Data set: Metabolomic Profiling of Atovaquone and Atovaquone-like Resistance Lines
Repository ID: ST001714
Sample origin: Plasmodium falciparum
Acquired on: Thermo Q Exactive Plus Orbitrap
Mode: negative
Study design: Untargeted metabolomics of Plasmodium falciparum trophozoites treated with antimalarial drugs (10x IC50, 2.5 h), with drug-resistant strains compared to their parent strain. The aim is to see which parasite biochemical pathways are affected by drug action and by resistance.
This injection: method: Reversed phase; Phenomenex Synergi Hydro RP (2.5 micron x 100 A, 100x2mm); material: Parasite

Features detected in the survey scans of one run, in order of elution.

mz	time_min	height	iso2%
141.000	7.93	1.1e5	-
196.995	7.94	5.9e4	-
159.041	7.95	7.5e4	-
165.055	7.96	1.7e5	-
185.020	7.96	1.6e5	-
218.960	7.96	1.3e5	-
141.034	7.96	1.1e5	-
125.003	7.96	6.8e4	-
300.963	7.96	5.2e4	-
183.005	7.98	1.0e5	-
146.966	7.98	6.5e4	-
137.024	7.98	6.1e4	-
138.980	7.98	4.7e4	-
276.992	8.00	6.8e4	-
104.954	8.00	6.3e4	-
235.119	8.01	1.4e5	-
200.904	8.01	8.1e4	-
169.087	8.01	7.4e4	-
100.004	8.01	6.6e4	-
204.088	8.01	5.8e4	-
175.097	8.02	3.1e5	-
328.058	8.02	2.7e5	-
143.071	8.02	2.5e5	-
101.024	8.02	2.4e5	-
137.036	8.02	2.3e5	-
149.061	8.02	2.1e5	-
229.069	8.02	2.0e5	-
171.103	8.02	2.0e5	-
387.026	8.02	1.7e5	-
216.051	8.02	1.4e5	-
203.032	8.02	1.0e5	-
131.071	8.02	9.7e4	-
349.049	8.02	9.5e4	-
158.989	8.02	9.2e4	-
233.979	8.02	8.1e4	-
113.024	8.02	7.6e4	-
142.051	8.02	7.4e4	-
125.003	8.02	7.3e4	-
313.079	8.02	7.0e4	-
169.062	8.02	6.1e4	-
217.048	8.02	5.3e4	-
130.014	8.02	5.2e4	-
266.963	8.02	5.0e4	-
131.083	8.02	4.8e4	-
272.155	8.02	4.8e4	-
131.091	8.02	4.8e4	-
204.124	8.03	1.7e5	-
127.040	8.03	1.3e5	-
201.017	8.03	1.3e5	-
297.057	8.03	1.0e5	-
227.054	8.03	8.7e4	-
294.182	8.03	8.2e4	-
156.067	8.03	7.5e4	-
99.009	8.05	8.0e4	-
146.966	8.06	6.7e4	-
141.001	8.08	5.6e4	-
141.034	8.09	1.0e5	-
125.003	8.09	6.4e4	-
173.031	8.10	5.3e4	-
233.155	8.13	1.3e5	-
241.106	8.13	6.5e4	-
197.040	8.13	5.1e4	-
88.040	8.13	5.0e4	-
239.128	8.13	4.9e4	-
265.129	8.13	4.7e4	-
320.997	8.14	9.4e4	-
141.028	8.14	7.3e4	-
118.051	8.14	5.1e4	-
141.000	8.15	1.1e5	-
199.028	8.16	7.8e4	-
146.966	8.16	6.9e4	-
186.077	8.16	6.5e4	-
196.994	8.16	4.9e4	-
210.008	8.17	5.1e4	-
254.034	8.19	4.8e4	-
186.046	8.23	2.0e5	-
158.082	8.23	1.9e5	-
204.124	8.23	1.9e5	-
164.957	8.23	1.2e5	-
141.034	8.23	1.0e5	-
104.035	8.23	9.4e4	-
123.045	8.23	5.5e4	-
156.075	8.23	4.7e4	-
321.018	8.24	5.6e4	-
195.043	8.25	1.4e5	-
292.096	8.25	7.7e4	-
196.995	8.25	5.6e4	-
142.975	8.26	1.6e5	-
151.040	8.26	1.2e5	-
194.988	8.26	9.7e4	-
127.016	8.28	4.8e4	-
140.986	8.31	1.0e5	-
239.060	8.32	2.2e5	-
167.002	8.32	1.9e5	-
204.124	8.32	1.9e5	-
130.051	8.32	1.4e5	-
159.066	8.32	1.3e5	-
141.000	8.32	1.2e5	-
141.036	8.32	7.3e4	-
157.994	8.33	6.5e4	-
